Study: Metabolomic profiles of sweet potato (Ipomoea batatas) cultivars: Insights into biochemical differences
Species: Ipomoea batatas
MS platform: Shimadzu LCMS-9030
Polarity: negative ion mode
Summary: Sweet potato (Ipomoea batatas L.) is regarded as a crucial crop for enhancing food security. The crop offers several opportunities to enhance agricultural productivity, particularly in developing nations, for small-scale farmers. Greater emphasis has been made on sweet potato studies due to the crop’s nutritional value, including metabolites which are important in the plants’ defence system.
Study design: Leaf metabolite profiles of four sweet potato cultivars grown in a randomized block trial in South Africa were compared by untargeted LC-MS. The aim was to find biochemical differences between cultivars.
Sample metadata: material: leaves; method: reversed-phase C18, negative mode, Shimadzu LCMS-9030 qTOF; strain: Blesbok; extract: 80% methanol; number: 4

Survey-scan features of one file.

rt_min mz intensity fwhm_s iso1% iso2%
4.45 293.1062 1.5e3 5 - -
4.45 689.2820 1.0e3 9 - -
4.45 686.2924 3.1e3 5 - -
4.45 557.1713 1.9e3 6 - -
4.45 494.3044 1.4e3 6 - -
4.45 707.2693 1.3e3 6 - -
4.45 679.2558 1.1e3 6 - -
4.45 538.2005 9.1e2 5 - -
4.46 407.1389 1.3e3 5 - -
4.46 750.2787 2.0e3 7 - -
4.46 580.2857 1.5e3 10 - -
4.46 515.2540 1.4e3 5 - -
4.46 731.2864 1.4e3 5 - -
4.46 490.2721 8.3e2 4 - -
4.46 633.2126 8.3e2 4 - -
4.46 560.2837 1.5e3 5 - -
4.46 225.1495 1.3e3 4 - -
4.46 605.3178 1.1e3 9 - -
4.46 703.2994 9.9e2 6 - -
4.47 476.2230 1.2e3 4 - -
4.47 708.2753 9.1e2 3 - -
4.47 551.2475 8.9e2 2 - -
4.47 493.2104 2.7e3 5 - -
4.47 357.0618 2.1e3 4 22 -
4.47 751.2725 2.0e3 5 - -
4.47 687.2965 9.5e2 4 - -
4.48 805.3203 9.1e2 4 - -
4.48 699.3525 8.9e2 4 - -
4.48 671.2730 2.9e3 6 - -
4.48 537.1991 2.1e3 6 - -
4.48 467.2197 1.5e3 5 - -
4.48 871.4567 1.8e3 5 63 -
4.48 887.4192 1.8e3 6 - -
4.49 803.3163 3.4e3 5 - -
4.49 672.2764 1.4e3 5 - -
4.49 581.2249 1.8e3 6 - -
4.49 494.2191 1.2e3 3 - -
4.50 469.1706 2.6e3 8 - -
4.50 357.1923 1.6e3 5 - -
4.50 383.1384 1.3e3 5 - -
4.50 888.4313 1.0e3 1 - -
4.50 441.2504 9.4e2 9 - -
4.50 931.4410 8.1e2 5 - -
4.50 497.1777 8.9e2 6 - -
4.50 524.2197 8.6e2 7 - -
4.50 447.2571 8.3e2 5 - -
4.50 804.3200 1.8e3 5 - -
4.51 666.3224 1.6e3 5 - -
4.51 825.3552 1.5e3 4 - -
4.51 675.2739 1.1e3 2 - -
4.51 405.2041 1.6e3 5 - -
4.51 623.2367 1.5e3 6 45 -
4.51 546.2321 1.3e3 6 53 -
4.51 509.2383 1.0e3 5 - -
4.51 351.1580 8.5e2 4 - -
4.51 515.2619 8.4e2 2 - -
4.51 443.2294 2.7e3 7 30 -
4.51 714.3655 2.3e3 5 32 -
4.51 803.3721 1.9e3 4 - -
4.51 697.3434 8.7e2 7 - -
4.52 665.3195 3.2e3 5 - -
4.52 537.2347 1.8e3 5 - -
4.52 425.1802 1.8e3 6 - -
4.52 499.1592 1.7e3 7 - -
4.52 383.1384 1.3e3 5 - -
4.52 749.3475 1.0e3 4 - -
4.53 600.2965 9.7e2 5 - -
4.53 804.3760 8.6e2 3 - -
4.53 449.2764 2.0e3 5 - -
4.53 506.1583 1.1e3 5 - -
4.53 328.2214 2.6e3 6 - -
4.54 209.0947 2.0e3 6 - -
4.54 631.3356 1.8e3 8 39 -
4.54 515.2832 1.2e3 16 - -
4.54 593.2254 1.2e3 8 - -
4.54 581.2682 9.5e2 1 - -
4.54 379.1979 1.2e3 6 - -
4.54 371.1636 8.2e2 4 - -
4.54 415.1962 2.7e3 7 - -
4.55 395.2054 1.5e3 7 - -
4.55 448.2352 8.7e2 6 - -
4.55 227.1288 2.1e3 5 - -
4.55 757.3878 2.7e3 5 39 -
4.55 565.2594 1.4e3 4 - -
4.55 701.2823 8.6e2 8 - -
4.56 436.1754 1.1e3 6 - -
4.56 317.1047 8.5e2 6 - -
4.56 241.0491 1.7e3 6 - -
4.56 525.2002 9.3e2 3 - -
4.56 194.0537 8.2e2 13 - -
4.56 193.0867 1.8e3 5 - -
4.56 521.2341 9.1e2 6 - -
4.57 589.3240 2.1e3 19 - -
4.57 507.2251 8.6e2 4 - -
4.57 249.1123 8.6e2 5 - -
4.57 587.3084 9.4e2 13 - -
4.58 633.3500 8.1e2 4 - -
4.59 661.2501 1.7e3 6 - -
4.59 481.2104 1.1e3 3 - -
4.59 561.1989 1.2e3 8 48 -
4.59 605.2921 1.1e3 3 - -
4.59 675.2716 9.4e2 2 - -
4.59 760.2930 1.3e3 4 - -
4.60 649.2798 2.4e3 9 - -
4.60 671.4015 1.1e3 5 - -
4.60 662.2563 8.9e2 4 - -
4.60 577.1900 2.2e3 10 38 -
4.60 669.2552 1.6e3 10 - -
4.60 491.1936 1.2e3 4 - -
4.60 727.2638 1.1e3 5 - -
4.61 641.2640 1.2e3 6 - -
4.61 416.2073 2.6e3 5 39 -
4.61 604.2853 2.6e3 9 - -
4.61 481.2345 2.3e3 4 - -
4.61 464.0920 1.0e3 10 - -
4.61 549.1992 1.0e3 6 - -
4.61 707.3500 1.0e3 10 - -
4.61 598.2821 1.7e3 5 - -
4.61 635.3662 1.4e3 7 - -
4.61 669.3880 1.2e3 4 - -
4.61 743.3263 8.7e2 8 - -
4.62 242.1762 1.1e3 4 - -
4.62 705.2445 1.0e3 5 45 -
4.62 751.3408 9.9e2 3 - -
4.62 533.2036 8.3e2 6 - -
4.62 599.2839 9.8e2 4 - -
4.63 677.2478 2.5e3 5 - -
4.63 579.2897 1.4e3 2 - -
4.63 670.2582 8.9e2 9 - -
4.63 714.4813 8.2e2 6 - -
4.63 575.2513 1.1e3 9 - -
4.63 183.1388 1.2e3 5 - -
4.63 605.2877 1.0e3 4 - -
4.63 675.2685 8.6e2 2 - -
4.63 391.1972 8.3e2 4 - -
4.64 591.2458 3.4e3 7 - -
4.64 349.1250 1.5e3 5 - -
4.64 889.4249 1.5e3 6 - -
4.64 319.1224 9.3e2 5 - -
4.64 719.2587 1.3e3 5 - -
4.64 781.3494 1.1e3 6 - -
4.64 431.2284 9.6e2 4 - -
4.64 678.2467 1.5e3 4 - -
4.64 770.2592 1.4e3 5 79 46
4.64 195.1389 1.1e3 6 - -
4.64 659.2349 9.0e2 5 - -
4.65 888.4186 1.9e3 3 - -
4.65 537.2798 1.6e3 4 - -
4.65 710.2373 1.2e3 4 - -
4.65 428.1756 1.1e3 5 - -
4.65 657.2190 1.0e3 4 - -
4.65 720.2650 1.7e3 6 62 -
4.65 715.3668 1.5e3 6 - -
4.65 712.2378 8.4e2 4 - -
4.66 493.2252 9.9e2 1 - -
4.66 890.4253 9.4e2 5 - -
4.66 703.3013 8.3e2 6 - -
4.66 711.2397 9.3e2 4 - -
4.66 693.3508 9.0e2 8 - -
4.66 592.2493 1.3e3 5 - -
4.66 659.2739 1.2e3 8 - -
4.67 620.2983 2.3e3 5 - -
4.67 579.2821 1.7e3 3 - -
4.67 453.2103 8.2e2 1 - -
4.67 711.3466 1.2e3 6 - -
4.68 563.3474 1.9e3 2 - -
4.68 601.2670 1.8e3 12 - -
4.68 550.2396 1.6e3 5 - -
4.68 579.2586 1.2e3 4 - -
4.68 563.3294 1.1e3 3 - -
4.68 576.2718 1.0e3 5 - -
4.69 753.3565 1.6e3 9 - -
4.69 564.3334 1.3e3 1 - -
4.69 723.2245 9.4e2 6 - -
4.69 665.2856 8.4e2 2 - -
4.70 599.2524 1.4e3 7 50 -
4.70 743.2014 8.2e2 5 - -
4.70 564.3709 1.7e3 2 - -
4.70 564.3182 9.8e2 2 - -
4.70 560.2573 9.1e2 6 - -
4.71 653.1844 1.7e3 6 - -
4.71 522.2399 1.3e3 6 - -
4.72 329.2335 2.2e3 7 - -
4.72 661.1905 1.9e3 7 - -
4.72 919.4420 1.1e3 5 - -
4.72 517.2083 8.9e2 3 - -
4.73 521.2310 3.2e3 6 - -
4.73 541.2075 1.1e3 10 - -
4.73 589.3238 2.3e3 6 - -
4.73 564.3552 1.7e3 2 - -
4.74 588.2151 1.3e3 7 - -
4.74 539.2789 1.4e3 11 - -
4.74 749.2365 1.2e3 1 - -
4.75 543.3193 1.8e3 8 - -
4.75 819.3665 9.6e2 6 - -
4.75 539.2159 9.5e2 2 - -
4.75 587.3070 8.2e2 4 - -
4.75 749.2467 1.2e3 4 - -
4.75 590.3281 9.7e2 4 - -
4.76 705.2546 1.1e3 5 - -
